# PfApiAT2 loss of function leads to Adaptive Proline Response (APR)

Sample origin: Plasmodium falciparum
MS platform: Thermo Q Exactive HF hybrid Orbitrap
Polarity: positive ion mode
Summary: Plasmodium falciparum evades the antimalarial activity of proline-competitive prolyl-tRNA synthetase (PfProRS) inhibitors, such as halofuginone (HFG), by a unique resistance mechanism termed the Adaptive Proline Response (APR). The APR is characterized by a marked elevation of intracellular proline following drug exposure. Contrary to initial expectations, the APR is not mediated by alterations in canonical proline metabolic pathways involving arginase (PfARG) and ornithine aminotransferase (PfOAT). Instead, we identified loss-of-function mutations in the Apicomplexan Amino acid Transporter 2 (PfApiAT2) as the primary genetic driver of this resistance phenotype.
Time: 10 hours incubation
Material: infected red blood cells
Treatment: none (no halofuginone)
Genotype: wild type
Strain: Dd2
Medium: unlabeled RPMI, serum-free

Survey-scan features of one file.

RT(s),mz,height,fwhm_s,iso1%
685,217.088,4.2e5,169,-
686,75.100,6.0e5,2,-
686,72.081,1.8e6,2,-
686,102.128,1.7e6,2,-
686,190.157,4.7e5,5,-
687,130.086,1.7e6,6,7
688,215.089,3.4e5,2,-
688,161.165,5.4e5,10,-
688,214.079,4.8e5,13,-
689,72.081,1.6e6,3,-
689,186.230,4.5e5,7,-
690,112.112,1.6e6,3,-
690,214.647,5.3e5,5,-
691,72.081,1.8e6,4,-
691,112.112,1.7e6,3,-
691,186.213,5.3e5,7,-
691,146.159,5.2e5,13,-
692,146.171,5.3e5,29,-
692,186.230,4.6e5,6,-
693,102.128,1.7e6,8,-
693,146.159,4.8e5,6,-
693,146.159,4.6e5,6,-
694,112.112,1.5e6,1,-
694,83.060,3.8e5,117,-
694,214.098,3.8e5,19,-
694,215.089,3.5e5,5,-
695,214.079,4.8e5,10,-
695,72.081,1.8e6,2,-
695,146.160,4.9e5,3,-
695,186.213,5.1e5,5,-
696,118.065,7.1e5,2,-
696,184.067,3.4e5,2,-
697,198.185,2.7e6,367,-
697,252.163,1.9e6,5,24
697,112.112,1.6e6,6,-
697,118.086,1.4e6,14,-
698,186.229,4.0e5,10,-
699,146.159,4.1e5,3,-
699,186.213,4.8e5,6,-
699,123.056,4.0e5,35,-
699,146.154,2.9e5,8,-
699,72.081,1.9e6,3,-
699,102.128,1.8e6,4,-
699,125.986,1.2e6,13,-
699,186.229,5.2e5,18,-
699,184.082,3.0e5,7,-
701,112.051,3.0e5,6,-
701,118.086,1.3e6,1,-
701,102.128,1.7e6,5,-
701,118.065,7.9e5,8,-
701,186.213,5.2e5,4,-
701,146.159,5.1e5,7,16
701,180.132,4.5e5,6,-
701,114.092,3.8e5,49,-
701,245.061,3.7e5,5,-
702,489.114,2.6e6,6,17
703,160.023,4.3e5,273,-
704,187.218,2.9e5,7,-
704,118.087,1.3e6,2,-
705,214.079,4.9e5,108,-
706,72.081,2.0e6,3,-
706,186.215,5.0e5,13,-
707,102.128,1.6e6,1,-
707,118.086,1.4e6,3,-
707,163.133,2.2e6,50,-
707,125.986,1.1e6,7,-
707,186.230,5.2e5,10,-
708,102.128,1.8e6,2,-
708,118.086,1.3e6,3,-
710,163.133,2.0e6,6,-
710,102.128,1.6e6,1,-
711,112.112,1.2e6,2,-
711,146.160,4.1e5,2,-
712,146.159,4.3e5,9,-
712,343.706,3.5e5,4,-
712,118.086,1.3e6,3,-
712,75.100,9.6e5,2,-
713,112.112,1.2e6,3,-
714,146.171,4.1e5,9,-
714,102.128,1.6e6,3,-
714,118.087,1.2e6,1,-
714,163.133,1.8e6,9,-
715,118.086,1.3e6,5,-
715,186.230,4.7e5,12,-
715,187.218,3.3e5,4,-
716,146.159,4.0e5,4,-
716,102.128,1.7e6,3,-
716,72.081,1.5e6,1,-
716,185.630,1.3e6,6,-
716,730.549,4.7e5,5,-
717,730.835,4.2e5,2,-
717,186.213,5.3e5,22,-
717,730.405,3.0e5,3,-
718,730.692,4.1e5,5,-
718,639.356,2.9e5,4,-
718,124.087,4.8e5,28,-
718,186.214,4.2e5,2,-
718,72.081,1.4e6,1,-
719,215.088,3.1e5,3,-
719,75.100,7.9e5,2,-
719,146.159,3.8e5,5,-
719,118.086,1.3e6,2,-
719,75.100,9.5e5,9,-
719,186.228,3.2e5,5,-
720,112.112,1.2e6,2,-
720,112.051,6.8e5,2,-
720,146.170,3.8e5,15,-
720,474.123,6.3e5,7,-
721,112.112,1.4e6,3,-
721,104.107,3.1e5,22,-
721,344.065,1.0e6,6,11
721,112.051,8.1e5,4,6
721,495.101,3.3e5,5,20
722,72.081,1.6e6,4,-
723,118.086,1.3e6,4,-
723,72.081,1.3e6,1,-
723,125.986,1.1e6,14,-
723,186.213,6.1e5,9,-
723,186.213,5.7e5,11,-
725,118.087,9.9e5,2,-
725,102.128,1.6e6,2,-
725,75.100,9.6e5,5,-
725,187.218,3.0e5,4,-
726,125.986,1.1e6,12,6
728,102.128,1.6e6,2,-
728,75.100,8.7e5,1,-
728,705.713,3.3e5,3,83
729,72.081,1.4e6,5,-
729,199.188,4.0e5,304,-
729,705.546,3.2e5,3,-
729,102.128,1.6e6,5,9
729,118.065,7.7e5,2,-
729,112.112,1.1e6,4,-
729,217.107,5.0e5,165,-
730,146.159,3.4e5,5,-
731,72.081,1.3e6,2,-
731,112.112,1.0e6,1,-
732,186.215,4.3e5,4,-
733,72.081,1.2e6,2,-
733,112.112,1.2e6,4,-
733,124.087,4.0e5,5,-
733,146.159,3.3e5,10,-
734,118.065,7.8e5,7,-
735,102.128,1.5e6,2,-
735,146.160,3.1e5,3,-
736,72.081,1.3e6,5,-
737,186.213,4.7e5,4,-
739,72.081,1.2e6,1,-
740,72.081,1.2e6,2,-
740,75.100,9.0e5,2,-
740,186.230,5.0e5,23,-
741,186.214,4.9e5,9,-
741,186.213,4.9e5,10,-
741,124.087,4.5e5,10,-
741,146.160,3.0e5,2,-
741,102.128,1.5e6,2,-
741,118.065,7.4e5,6,-
741,146.159,3.3e5,9,-
742,112.112,1.0e6,2,-
743,102.128,1.6e6,6,-
743,72.081,1.5e6,4,-
743,146.159,3.2e5,8,-
745,112.112,9.8e5,1,-
745,72.081,1.4e6,6,-
745,125.986,1.1e6,9,-
746,118.065,7.1e5,4,-
748,163.133,2.0e6,76,-
748,186.230,5.3e5,59,-
748,124.087,3.6e5,2,-
749,84.960,5.2e5,46,-
749,75.100,8.8e5,8,-
749,144.982,3.1e5,63,-
751,112.112,9.8e5,5,-
752,72.081,1.1e6,3,-
752,186.213,4.7e5,8,-
752,216.096,3.0e5,21,-
753,214.100,4.6e5,137,-
754,112.112,9.5e5,4,-
754,215.089,3.0e5,2,-
754,118.065,7.3e5,5,-
754,124.087,4.3e5,6,-
754,141.958,8.1e5,40,-
754,186.213,5.1e5,10,-
755,72.081,1.2e6,2,-
755,118.086,1.3e6,19,-
757,75.100,8.5e5,3,-
758,72.081,1.2e6,2,-
758,124.087,4.3e5,3,9
759,102.128,1.5e6,23,-
761,141.958,7.1e5,4,-
761,72.081,1.1e6,2,-
762,75.100,8.2e5,1,-
762,118.086,1.3e6,3,-
764,118.086,1.0e6,1,-
764,760.533,6.5e5,7,-
765,75.100,7.9e5,2,-
766,760.645,5.2e5,7,-
766,684.581,3.2e5,6,-
766,125.986,9.9e5,2,-
766,72.081,9.4e5,1,-
